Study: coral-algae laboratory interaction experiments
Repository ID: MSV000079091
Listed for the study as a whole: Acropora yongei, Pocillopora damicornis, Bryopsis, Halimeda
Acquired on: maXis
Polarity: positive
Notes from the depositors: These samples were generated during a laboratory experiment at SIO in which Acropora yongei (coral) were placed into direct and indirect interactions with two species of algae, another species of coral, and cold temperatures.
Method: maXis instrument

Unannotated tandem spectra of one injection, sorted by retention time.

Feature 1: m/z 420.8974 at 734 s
x <- c(419.3550, 419.2743, 375.2668, 362.1914, 353.2465, 346.8366, 331.1623, 321.1379, 312.8798, 308.9569, 308.9049, 306.1432, 293.1450, 251.1196, 249.1386, 241.9174, 240.9274, 226.9568, 221.0624, 218.9362, 218.9127, 216.9297, 170.0836, 165.0831, 158.9700, 146.9806, 125.0312, 90.8833)
y <- c(667, 650, 767, 750, 950, 683, 517, 800, 567, 867, 634, 533, 683, 417, 750, 533, 900, 617, 950, 1000, 550, 767, 517, 750, 683, 683, 550, 967)

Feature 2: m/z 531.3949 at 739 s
x <- c(531.3924, 529.5506, 529.4257, 529.3484, 529.3164, 528.5342, 492.6578, 473.3976, 465.3085, 423.2337, 319.1490, 309.9075, 298.8945, 271.3176, 238.1559, 230.9208, 228.9920, 226.9520, 223.1271, 223.0944, 219.0946, 199.0431, 195.1022, 191.0605, 178.1234, 174.0106, 158.9662, 123.1196)
y <- c(306, 354, 214, 180, 277, 1000, 175, 199, 170, 184, 257, 252, 233, 189, 214, 194, 194, 199, 194, 170, 180, 189, 180, 184, 184, 170, 379, 209)

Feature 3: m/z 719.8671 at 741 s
x <- c(706.9534, 694.8157, 676.7802, 674.4908, 660.8256, 613.4686, 534.8186, 519.9480, 516.8094, 494.6003, 470.8173, 466.8589, 445.9478, 431.9109, 407.2422, 398.8878, 397.3461, 397.2616, 379.9294, 363.9205, 362.9251, 254.3034, 243.9576, 243.0330, 242.9260, 226.9488, 216.7451, 196.8653)
y <- c(392, 266, 301, 266, 266, 357, 287, 294, 252, 322, 273, 273, 252, 259, 266, 748, 329, 266, 301, 301, 420, 259, 280, 266, 252, 1000, 308, 350)

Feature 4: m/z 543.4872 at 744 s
x <- c(541.4906, 541.4351, 541.3478, 541.2639, 527.4443, 503.4947, 501.4491, 496.3378, 489.8567, 481.3615, 471.8257, 433.3112, 433.0505, 409.2373, 391.2203, 365.0503, 314.1368, 310.9453, 298.9126, 294.1572, 283.2662, 226.9527, 217.0840, 210.8403, 205.0889, 200.9492, 195.1222, 135.0092)
y <- c(661, 593, 577, 526, 509, 526, 526, 983, 559, 559, 644, 1000, 644, 593, 814, 542, 746, 593, 644, 678, 526, 695, 678, 864, 542, 695, 729, 949)

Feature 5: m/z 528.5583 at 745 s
x <- c(528.5530, 526.2844, 525.8763, 525.2992, 513.3904, 499.3959, 495.6751, 488.8466, 488.4599, 482.4061, 481.5244, 375.3530, 361.2740, 343.1526, 330.8893, 318.1040, 312.8776, 309.9164, 304.2896, 281.0496, 259.0526, 240.9268, 226.9551, 223.0958, 158.9665, 140.1376, 123.9336, 123.1160)
y <- c(1000, 181, 236, 220, 187, 192, 181, 275, 198, 291, 231, 198, 198, 209, 170, 242, 209, 280, 170, 220, 242, 236, 192, 203, 302, 198, 280, 269)

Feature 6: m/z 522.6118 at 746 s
x <- c(520.7613, 520.5788, 519.5406, 460.4792, 446.3018, 413.2071, 386.1897, 330.8976, 305.2207, 298.3270, 298.2789, 284.3063, 282.3185, 272.9535, 271.3136, 270.3141, 268.2993, 257.0764, 230.9600, 230.9237, 216.9214, 213.1081, 170.9806, 162.9335, 158.9649, 135.0055, 131.9596, 95.0902)
y <- c(150, 1000, 119, 113, 107, 119, 124, 116, 110, 150, 116, 136, 107, 110, 178, 116, 153, 107, 110, 116, 164, 121, 155, 113, 116, 113, 110, 136)

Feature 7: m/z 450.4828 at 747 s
x <- c(450.4799, 413.2718, 385.1856, 381.2281, 351.2594, 324.3480, 305.2346, 301.1461, 296.3455, 289.2556, 262.9399, 259.0438, 256.2669, 238.1121, 202.2160, 200.2333, 200.2080, 200.1855, 198.2139, 198.1918, 193.1400, 190.9798, 187.0628, 180.9757, 180.1822, 160.9691, 147.1142, 107.9635)
y <- c(1000, 158, 184, 136, 143, 151, 151, 154, 154, 180, 151, 177, 217, 184, 129, 143, 129, 151, 162, 188, 191, 140, 140, 151, 154, 184, 158, 173)

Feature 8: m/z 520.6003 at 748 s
x <- c(518.8450, 518.5509, 518.5233, 518.4888, 518.3597, 517.4601, 517.4240, 517.3788, 516.5276, 503.2805, 487.4392, 412.8242, 403.3297, 386.1828, 385.1659, 382.0329, 366.9248, 363.7213, 344.8581, 304.1005, 299.1111, 293.1648, 282.2824, 270.3063, 230.9484, 227.1930, 226.1184, 157.1007)
y <- c(402, 673, 337, 327, 327, 365, 346, 1000, 346, 374, 383, 402, 318, 374, 467, 421, 421, 392, 392, 355, 346, 477, 392, 439, 337, 505, 383, 383)

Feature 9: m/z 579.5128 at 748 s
x <- c(577.3932, 517.4194, 510.5494, 506.4925, 494.5476, 492.5453, 491.6931, 478.5257, 461.3979, 431.7271, 398.8794, 390.8580, 380.8758, 372.1724, 350.2139, 331.8828, 322.2003, 311.3057, 285.3068, 282.3153, 256.2615, 255.2848, 254.2837, 242.9334, 240.2588, 226.9616, 174.9476, 100.1306)
y <- c(438, 420, 411, 411, 670, 947, 393, 429, 438, 509, 384, 393, 429, 384, 393, 384, 491, 402, 447, 1000, 375, 500, 956, 464, 384, 393, 696, 518)

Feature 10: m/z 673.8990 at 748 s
x <- c(671.6434, 671.4099, 659.5314, 624.8203, 602.5636, 573.4222, 558.4809, 541.3518, 502.8300, 469.9312, 441.9410, 434.2756, 430.9095, 401.9374, 362.9261, 362.7816, 335.1797, 329.2440, 283.2553, 275.1758, 268.9875, 266.9534, 265.9656, 261.1510, 226.9522, 186.1316, 149.0938, 90.9771)
y <- c(263, 291, 344, 277, 291, 270, 338, 257, 277, 277, 263, 344, 331, 270, 284, 270, 304, 358, 318, 304, 284, 297, 1000, 263, 527, 406, 270, 277)

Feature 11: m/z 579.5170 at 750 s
x <- c(576.8749, 576.3920, 526.8445, 524.5288, 493.5593, 492.5432, 467.3303, 403.2286, 310.3478, 308.9064, 284.2905, 282.3231, 269.3215, 269.0910, 268.2958, 255.3104, 254.2874, 251.1306, 242.9203, 240.3012, 233.0918, 228.2303, 227.1263, 226.9568, 205.0529, 158.9633, 129.9983, 106.9504)
y <- c(588, 284, 318, 358, 426, 1000, 297, 284, 297, 324, 297, 993, 615, 284, 351, 311, 804, 304, 297, 297, 311, 331, 291, 446, 480, 480, 297, 351)

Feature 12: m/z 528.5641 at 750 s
x <- c(526.6209, 525.2850, 520.8197, 501.0779, 497.3774, 476.6515, 441.2962, 435.1903, 387.3115, 366.9198, 342.2884, 323.0028, 318.2147, 318.1863, 304.9009, 268.9932, 260.1263, 259.1268, 255.0495, 254.7543, 254.1359, 251.1086, 246.1959, 226.9552, 161.1682, 158.9672, 151.1078, 123.1074)
y <- c(590, 607, 464, 518, 446, 429, 536, 1000, 822, 536, 500, 714, 625, 518, 482, 732, 732, 946, 571, 697, 732, 464, 893, 625, 554, 768, 946, 607)

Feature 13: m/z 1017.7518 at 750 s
x <- c(1013.7034, 953.7025, 946.7095, 906.9681, 906.0941, 884.7868, 883.8314, 883.7424, 882.7502, 881.7408, 881.7288, 881.5158, 770.8700, 731.5833, 702.8742, 552.6213, 509.5875, 470.9260, 430.9366, 413.8860, 365.2004, 362.9298, 353.2218, 237.1464, 226.9676, 226.9443, 158.9701, 157.0952)
y <- c(441, 430, 409, 419, 559, 430, 452, 516, 1000, 677, 570, 387, 516, 548, 495, 505, 527, 527, 409, 473, 462, 419, 430, 409, 398, 495, 398, 570)

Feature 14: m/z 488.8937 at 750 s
x <- c(487.3766, 487.3607, 487.3496, 487.1192, 486.4066, 486.2883, 446.4357, 434.8734, 429.3289, 425.0880, 406.6694, 378.3837, 376.8885, 362.2466, 353.2504, 353.0424, 330.8887, 327.2365, 308.9204, 298.9128, 298.3199, 235.0477, 226.9593, 219.0670, 218.9163, 188.9788, 158.9698, 129.9935)
y <- c(594, 447, 378, 524, 266, 413, 308, 301, 280, 266, 266, 273, 287, 273, 371, 287, 280, 294, 413, 294, 315, 301, 1000, 287, 336, 315, 385, 678)

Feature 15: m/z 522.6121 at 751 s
x <- c(520.6708, 520.5809, 520.3598, 520.2419, 519.8293, 519.5347, 519.3081, 488.8592, 461.1130, 434.4053, 426.8059, 405.3300, 385.1651, 315.1920, 291.1443, 270.2982, 268.2689, 264.2267, 256.2789, 254.2808, 242.2398, 230.9317, 220.1358, 191.0751, 184.8983, 184.0662, 179.1740, 155.0678)
y <- c(125, 1000, 243, 140, 137, 196, 118, 156, 143, 118, 137, 143, 143, 112, 171, 131, 153, 115, 140, 137, 109, 143, 118, 128, 171, 128, 115, 150)

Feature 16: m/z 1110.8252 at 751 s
x <- c(1038.7249, 1037.7567, 1008.7178, 910.6812, 906.7435, 898.3692, 881.7817, 838.8351, 838.7945, 813.8225, 770.8652, 704.8499, 702.9210, 702.8570, 598.4476, 498.9138, 430.9108, 420.8505, 379.9038, 362.9117, 250.1666, 249.1236, 228.9390, 226.9770, 226.9532, 209.9755, 158.9625, 92.9345)
y <- c(195, 210, 200, 220, 225, 200, 285, 200, 180, 185, 360, 200, 215, 420, 180, 360, 190, 180, 185, 185, 230, 220, 290, 175, 1000, 220, 490, 280)

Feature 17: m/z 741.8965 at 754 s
x <- c(739.6987, 677.4549, 653.4630, 652.0457, 611.3007, 603.4755, 503.4000, 490.8726, 459.0086, 427.2927, 421.2523, 419.3651, 406.9427, 401.9331, 390.9438, 362.9191, 358.8796, 333.1547, 311.9439, 271.0027, 270.9765, 267.3006, 266.9594, 266.0052, 265.9572, 247.1955, 226.9497, 181.0908)
y <- c(288, 265, 280, 280, 273, 348, 394, 303, 250, 250, 250, 379, 341, 348, 402, 265, 265, 318, 364, 280, 667, 258, 280, 280, 1000, 318, 273, 273)

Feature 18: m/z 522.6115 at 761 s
x <- c(520.5819, 519.5106, 519.3475, 519.3112, 506.5146, 505.4994, 490.3096, 477.2744, 437.8254, 437.2307, 387.2035, 387.0744, 385.2225, 337.1633, 322.8472, 320.0169, 293.1382, 284.2942, 272.3147, 242.2811, 226.9482, 221.1186, 219.9641, 164.9373, 137.0172, 135.0068, 125.1223, 97.0970)
y <- c(1000, 140, 148, 214, 183, 136, 152, 183, 140, 152, 132, 156, 132, 128, 195, 187, 179, 144, 148, 156, 128, 179, 160, 160, 140, 234, 152, 167)

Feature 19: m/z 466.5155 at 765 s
x <- c(464.9994, 463.3631, 460.8329, 429.3331, 426.1053, 362.8978, 347.1944, 331.1324, 323.1779, 319.2121, 313.3180, 309.1161, 305.1718, 298.3164, 296.3007, 266.9818, 256.3123, 256.2480, 242.2868, 240.1287, 226.9466, 214.2320, 197.9803, 177.8729, 162.9450, 158.9661, 156.1323, 134.9938)
y <- c(324, 278, 278, 352, 343, 343, 296, 361, 343, 306, 407, 296, 472, 296, 444, 463, 352, 287, 435, 259, 519, 398, 1000, 361, 389, 491, 444, 426)

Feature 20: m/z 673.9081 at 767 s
x <- c(672.3802, 671.9386, 671.4285, 656.5204, 609.4631, 570.2782, 538.8232, 512.9373, 508.5923, 501.4480, 486.4381, 459.3624, 445.3713, 366.8904, 363.2929, 284.9144, 270.9725, 268.9638, 266.9594, 265.9594, 263.1215, 235.0368, 226.9898, 226.9496, 172.1197, 129.9970, 124.0525, 110.0676)
y <- c(222, 258, 263, 210, 258, 210, 216, 270, 293, 287, 263, 245, 258, 245, 311, 240, 263, 270, 251, 1000, 204, 287, 258, 545, 245, 383, 251, 210)

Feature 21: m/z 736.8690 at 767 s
x <- c(734.6208, 734.5450, 694.3453, 642.7975, 631.9856, 566.8989, 559.0060, 537.0479, 534.1721, 498.9046, 485.3512, 463.2055, 459.3752, 430.9356, 422.9069, 401.9283, 395.2014, 369.2897, 369.0567, 363.0011, 362.9282, 351.2191, 333.2352, 265.9627, 247.2465, 226.9588, 158.9610, 135.0020)
y <- c(388, 408, 330, 340, 388, 320, 379, 379, 340, 330, 350, 583, 369, 777, 311, 359, 485, 320, 350, 350, 359, 350, 330, 388, 330, 1000, 456, 330)

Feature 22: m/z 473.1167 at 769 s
x <- c(471.3571, 471.2756, 471.2066, 471.0999, 471.0892, 469.2966, 433.1731, 430.3844, 405.2277, 305.1204, 270.0156, 268.9582, 265.9589, 249.1317, 226.9512, 209.0706, 206.1287, 200.9578, 197.9729, 174.1169, 173.1199, 172.1134, 169.0372, 135.0041, 132.9811, 130.9939, 117.0564, 116.0498)
y <- c(258, 427, 242, 823, 726, 250, 298, 298, 290, 274, 226, 250, 541, 347, 282, 306, 379, 314, 355, 306, 282, 1000, 282, 274, 290, 371, 331, 323)

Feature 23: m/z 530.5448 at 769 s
x <- c(528.5548, 528.5269, 528.4524, 497.3512, 488.4849, 482.4136, 482.3771, 448.8045, 428.7942, 427.3586, 391.1799, 370.3065, 357.1420, 342.2614, 329.2510, 327.2159, 307.1522, 294.9309, 256.9688, 247.9064, 242.9478, 226.9506, 189.0541, 158.9687, 148.9368, 140.1485, 129.9856, 121.8829)
y <- c(467, 686, 324, 381, 724, 514, 324, 390, 419, 333, 371, 514, 419, 343, 390, 352, 381, 495, 467, 371, 314, 1000, 467, 429, 467, 448, 457, 333)

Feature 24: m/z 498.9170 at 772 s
x <- c(497.2254, 496.8388, 496.4809, 496.3418, 495.5580, 431.2703, 423.2280, 371.1507, 365.0057, 317.1614, 300.8864, 299.9249, 269.1490, 231.9331, 230.9501, 228.9662, 227.9538, 226.9517, 181.0526, 179.1156, 172.1174, 159.9636, 158.9647, 135.8286, 121.0662, 90.9917, 90.9754, 54.9855)
y <- c(74, 83, 103, 76, 116, 98, 87, 80, 80, 82, 85, 78, 87, 76, 74, 107, 85, 626, 80, 82, 80, 85, 1000, 83, 89, 85, 113, 74)

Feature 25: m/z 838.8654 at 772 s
x <- c(835.8794, 689.7095, 638.8799, 590.3773, 498.9005, 462.1814, 433.1510, 431.9225, 430.9792, 430.9141, 424.9230, 403.2036, 364.9204, 363.9164, 362.9265, 335.9973, 330.2204, 322.7411, 294.9384, 277.1567, 248.7318, 233.9328, 232.0694, 226.9504, 217.0846, 158.9615, 130.1541, 103.1326)
y <- c(142, 146, 190, 169, 186, 163, 125, 156, 149, 1000, 186, 166, 163, 146, 681, 163, 153, 186, 356, 149, 176, 142, 159, 705, 149, 495, 180, 122)

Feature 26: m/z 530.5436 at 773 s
x <- c(528.5470, 526.7778, 499.3677, 497.3881, 482.3817, 461.3727, 434.9061, 420.0751, 413.2571, 366.8874, 362.9261, 345.9489, 342.2534, 330.2267, 319.3276, 307.1426, 226.9903, 226.9500, 195.1139, 192.1867, 190.1004, 175.9494, 158.9647, 135.0162, 134.9977, 130.0177, 129.9792, 122.9304)
y <- c(1000, 280, 280, 400, 416, 256, 368, 376, 256, 416, 384, 288, 336, 264, 440, 432, 296, 680, 424, 312, 256, 248, 336, 248, 264, 352, 376, 248)

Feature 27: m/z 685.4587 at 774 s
x <- c(683.6198, 682.6108, 655.4321, 640.5627, 624.8199, 619.5001, 613.4762, 555.5153, 548.5457, 487.3473, 431.3146, 421.2331, 400.1662, 387.2351, 387.1256, 351.2274, 348.9953, 303.2283, 302.2216, 289.1321, 277.9707, 265.9483, 257.1449, 240.9075, 226.9440, 216.9370, 202.9958, 200.9388)
y <- c(381, 423, 381, 454, 443, 443, 567, 443, 454, 474, 464, 371, 433, 423, 381, 412, 371, 433, 526, 577, 485, 423, 454, 412, 1000, 371, 577, 402)

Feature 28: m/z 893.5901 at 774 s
x <- c(747.2305, 738.7167, 735.7260, 685.7762, 618.2969, 616.2715, 615.2574, 614.2432, 578.5181, 566.8845, 556.8751, 541.2454, 539.8125, 532.3230, 498.9457, 488.8744, 430.9180, 420.8666, 419.3622, 379.3298, 366.9026, 362.9375, 357.1542, 311.2224, 291.0352, 226.9528, 197.9793, 159.9682)
y <- c(398, 297, 281, 453, 305, 305, 391, 281, 500, 359, 312, 273, 367, 297, 281, 625, 375, 289, 383, 273, 320, 391, 273, 461, 375, 1000, 312, 281)

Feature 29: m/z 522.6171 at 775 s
x <- c(520.5779, 520.3365, 519.5670, 519.5046, 519.3540, 490.2939, 474.2010, 419.8970, 403.3395, 387.2558, 367.1323, 351.2247, 350.1301, 309.1853, 296.3205, 278.2401, 270.3181, 262.2431, 256.2760, 243.2561, 242.2865, 236.1732, 231.8363, 221.1135, 197.9883, 158.9630, 130.1587, 123.0763)
y <- c(1000, 415, 598, 476, 402, 561, 500, 402, 402, 341, 451, 439, 415, 366, 366, 354, 549, 549, 415, 451, 415, 549, 329, 488, 427, 561, 402, 488)

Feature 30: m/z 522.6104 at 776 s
x <- c(522.6036, 520.5787, 520.5362, 519.8345, 519.3698, 519.3499, 518.8694, 513.3499, 504.2595, 463.4091, 457.2027, 450.2320, 444.6848, 413.2745, 339.7360, 330.8857, 323.9032, 308.3294, 307.1541, 287.2261, 271.2791, 268.3083, 246.1548, 235.1325, 226.9401, 172.1624, 161.0997, 158.9694)
y <- c(1000, 260, 137, 156, 179, 212, 117, 163, 147, 124, 130, 137, 111, 150, 137, 111, 107, 117, 147, 160, 117, 117, 140, 143, 130, 121, 134, 107)

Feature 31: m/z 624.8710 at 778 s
x <- c(621.4203, 580.2544, 568.3430, 558.8793, 557.4420, 553.3749, 537.5781, 530.5300, 527.8362, 520.5485, 441.8571, 434.9053, 425.9874, 368.2400, 354.3262, 348.8721, 340.3612, 298.9396, 298.8935, 289.2195, 228.9664, 226.9510, 223.2670, 216.9391, 215.1138, 158.9573, 146.9998, 129.9971)
y <- c(263, 311, 263, 297, 291, 243, 257, 270, 426, 338, 270, 284, 297, 257, 250, 243, 257, 263, 331, 338, 399, 1000, 277, 453, 297, 324, 284, 270)

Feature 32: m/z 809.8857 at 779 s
x <- c(807.7790, 807.7189, 746.5283, 711.3633, 710.4695, 689.0853, 563.7499, 547.3860, 540.7728, 471.9372, 469.9362, 469.9125, 458.4512, 446.8864, 436.8604, 430.9229, 401.9421, 399.3427, 362.9232, 331.9047, 312.9640, 268.9848, 268.9294, 266.9579, 265.9662, 248.9659, 226.9514, 184.0820)
y <- c(265, 299, 279, 428, 354, 286, 265, 272, 286, 299, 259, 272, 326, 347, 326, 259, 279, 320, 463, 279, 265, 326, 292, 306, 510, 272, 1000, 374)

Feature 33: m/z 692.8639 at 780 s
x <- c(690.7619, 690.5767, 690.4669, 658.5529, 605.4141, 572.3678, 538.5945, 438.3022, 398.2774, 395.7856, 375.1537, 352.8969, 313.1389, 294.9241, 284.9338, 282.3054, 227.9508, 226.9531, 221.1148, 218.9288, 216.9271, 208.0454, 197.0761, 193.0412, 167.8578, 162.9307, 158.9657, 135.0063)
y <- c(827, 306, 322, 298, 314, 364, 364, 438, 314, 331, 413, 678, 331, 405, 364, 380, 380, 1000, 355, 611, 298, 314, 364, 364, 298, 298, 512, 364)

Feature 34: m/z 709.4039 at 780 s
x <- c(707.6184, 707.5577, 707.1848, 706.4893, 664.4431, 642.8759, 626.8058, 548.7988, 541.8762, 540.6042, 480.8093, 430.9095, 413.2709, 402.9368, 402.2227, 366.9005, 312.1156, 298.3097, 295.9450, 269.7930, 265.9644, 242.9719, 226.9462, 216.9251, 174.9398, 158.9570, 147.1101, 87.9705)
y <- c(478, 602, 363, 425, 460, 416, 381, 584, 372, 372, 752, 522, 381, 363, 381, 434, 389, 451, 407, 557, 363, 389, 1000, 372, 389, 841, 443, 372)

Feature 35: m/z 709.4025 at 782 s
x <- c(707.6047, 707.5051, 706.9598, 706.7325, 706.6163, 706.5106, 703.4804, 692.7866, 674.3215, 660.8013, 531.5376, 530.5251, 518.1512, 515.8848, 456.8431, 439.2528, 439.1653, 438.4989, 437.1261, 437.0804, 421.1954, 419.3246, 399.2192, 398.8896, 362.9264, 226.9493, 197.9732, 129.9902)
y <- c(414, 632, 448, 540, 540, 540, 552, 517, 437, 460, 460, 632, 460, 517, 586, 448, 483, 471, 414, 391, 402, 575, 552, 471, 391, 1000, 471, 494)

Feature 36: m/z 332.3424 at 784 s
x <- c(332.3398, 315.1558, 313.1964, 298.7611, 292.2029, 262.1262, 241.2808, 240.2692, 238.1380, 129.9893, 91.0550)
y <- c(260, 233, 247, 280, 300, 327, 200, 1000, 153, 307, 287)

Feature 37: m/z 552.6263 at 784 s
x <- c(550.6298, 549.8359, 520.5624, 518.8174, 510.3251, 509.5502, 483.5402, 482.5045, 465.5266, 379.2055, 375.3130, 359.1858, 312.8657, 297.3264, 296.3193, 282.3174, 276.9372, 260.2465, 254.2815, 247.1999, 240.2751, 226.9526, 226.2518, 216.9254, 162.9389, 158.9624, 135.0461, 108.0351)
y <- c(713, 287, 360, 311, 287, 250, 274, 335, 281, 317, 250, 238, 281, 323, 311, 848, 238, 262, 1000, 281, 262, 293, 250, 774, 256, 408, 305, 256)

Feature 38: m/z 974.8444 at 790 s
x <- c(906.7642, 858.4889, 838.8409, 811.7698, 784.2778, 702.8594, 635.8937, 634.8801, 633.6880, 570.8658, 568.8928, 567.9000, 566.8839, 566.6110, 515.0665, 499.9124, 498.9070, 478.0003, 432.9351, 431.9204, 430.9097, 411.9248, 362.9229, 281.2390, 242.9161, 226.9540, 183.9827, 158.9698)
y <- c(111, 122, 151, 106, 144, 463, 162, 357, 109, 140, 157, 188, 1000, 111, 122, 131, 472, 109, 102, 162, 958, 140, 510, 102, 124, 785, 102, 268)

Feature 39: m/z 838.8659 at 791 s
x <- c(804.5438, 770.8393, 745.4500, 702.8457, 636.8738, 634.8694, 567.8918, 566.8795, 560.8367, 499.9090, 498.9034, 432.9097, 431.9183, 430.9150, 364.9273, 363.9310, 362.9252, 341.3745, 294.9376, 242.9358, 227.9617, 226.9518, 221.1008, 215.1518, 210.9613, 175.9677, 158.9646, 113.9138)
y <- c(37, 50, 42, 37, 33, 68, 32, 113, 31, 34, 243, 53, 102, 1000, 55, 59, 542, 42, 197, 49, 37, 740, 33, 32, 35, 39, 45, 35)

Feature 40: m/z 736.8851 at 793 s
x <- c(702.8506, 668.4384, 653.8535, 634.8954, 629.8229, 566.8927, 529.2797, 498.9133, 493.2711, 492.9003, 463.1277, 462.8667, 430.9205, 395.8963, 383.2334, 381.2782, 363.9316, 362.9340, 326.8878, 294.9401, 288.9207, 243.9301, 228.9518, 226.9555, 194.9844, 175.9557, 158.9656, 135.9379)
y <- c(398, 210, 238, 227, 254, 514, 215, 232, 199, 276, 215, 238, 403, 238, 232, 387, 232, 448, 199, 243, 249, 260, 221, 1000, 193, 204, 265, 227)

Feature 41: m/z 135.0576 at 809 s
x <- c(128.9594, 122.0770, 121.0935, 121.0686, 120.0752, 118.9168, 117.9280, 117.0499, 116.9584, 116.9302, 115.9671, 107.0616, 106.0669, 93.0574, 92.0456, 88.9531, 77.9783)
y <- c(291, 299, 461, 316, 393, 342, 530, 419, 248, 1000, 145, 479, 402, 248, 367, 521, 239)

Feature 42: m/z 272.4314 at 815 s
x <- c(257.9624, 245.9422, 243.9228, 240.9262, 236.9678, 234.9481, 232.9339, 231.9266, 222.8940, 221.9298, 219.9940, 216.9423, 215.8995, 214.8911, 206.8969, 202.9025, 198.9598, 198.9335, 192.9445, 191.9334, 190.8991, 185.9214, 184.9386, 184.9024, 178.1029, 173.9379, 156.8927, 145.9462)
y <- c(631, 344, 337, 387, 337, 1000, 413, 400, 456, 413, 350, 469, 406, 394, 419, 363, 319, 875, 612, 325, 331, 325, 344, 369, 356, 350, 375, 356)

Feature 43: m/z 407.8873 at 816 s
x <- c(374.8593, 370.8934, 367.8709, 363.0629, 354.8523, 352.8765, 346.8766, 345.3763, 344.8813, 342.8744, 342.1802, 338.9205, 334.1624, 332.2063, 331.3987, 331.0296, 328.8958, 326.8036, 326.3617, 323.2229, 321.1887, 320.3128, 318.8943, 308.8352, 302.8444, 295.3692, 293.8506, 105.0778)
y <- c(495, 545, 515, 616, 677, 495, 515, 748, 485, 576, 545, 576, 565, 636, 626, 505, 858, 485, 495, 1000, 535, 596, 545, 778, 525, 626, 505, 737)

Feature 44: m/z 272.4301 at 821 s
x <- c(269.9085, 258.9267, 246.9249, 245.0508, 236.9368, 234.9555, 230.9151, 230.8858, 224.9369, 222.8871, 218.9068, 217.8990, 216.9384, 215.9137, 215.8845, 214.9148, 210.9342, 208.9189, 207.9258, 207.9054, 203.9126, 198.9307, 185.8994, 181.0546, 170.9299, 158.9361, 156.8884, 70.9135)
y <- c(254, 316, 280, 259, 352, 513, 275, 290, 285, 285, 280, 326, 1000, 254, 275, 508, 270, 285, 270, 264, 295, 762, 244, 270, 332, 254, 275, 270)

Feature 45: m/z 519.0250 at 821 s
x <- c(507.6069, 507.5018, 499.0107, 498.5108, 489.4721, 481.4700, 480.5050, 463.8053, 463.2916, 462.3207, 454.8190, 452.0121, 450.3314, 442.9907, 442.4926, 437.4676, 433.4634, 431.8470, 426.8375, 424.9829, 423.1241, 418.7717, 410.8110, 409.4863, 388.8679, 383.3361, 380.9109, 379.8214)
y <- c(557, 755, 613, 1000, 519, 462, 509, 462, 538, 576, 528, 500, 509, 481, 830, 594, 509, 519, 538, 481, 547, 557, 472, 688, 576, 509, 472, 528)

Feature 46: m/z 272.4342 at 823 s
x <- c(257.9647, 251.9111, 243.9102, 234.9467, 232.9204, 224.9054, 221.9353, 216.9398, 215.8829, 214.9193, 213.9055, 212.9188, 206.9122, 206.8435, 205.8953, 204.9435, 202.8880, 199.9253, 198.9303, 198.1358, 194.9388, 187.9081, 182.9375, 164.9194, 159.0866, 135.9023, 128.9904, 120.9193)
y <- c(277, 527, 272, 582, 478, 315, 304, 1000, 255, 478, 255, 391, 283, 261, 299, 261, 283, 337, 902, 353, 277, 250, 266, 266, 261, 326, 272, 386)

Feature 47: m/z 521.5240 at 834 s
x <- c(507.4984, 500.4716, 498.9830, 498.4941, 489.4997, 483.2185, 480.4908, 479.2104, 457.4279, 451.4772, 449.8438, 448.4323, 442.5435, 442.4782, 433.9998, 433.4688, 424.4826, 424.4437, 419.7707, 418.8303, 402.9961, 395.4761, 395.2706, 390.8204, 341.3796, 179.0704, 134.1723, 122.0373)
y <- c(500, 500, 541, 877, 510, 541, 857, 663, 561, 500, 561, 571, 633, 939, 541, 592, 592, 521, 541, 571, 561, 1000, 602, 500, 633, 510, 602, 582)
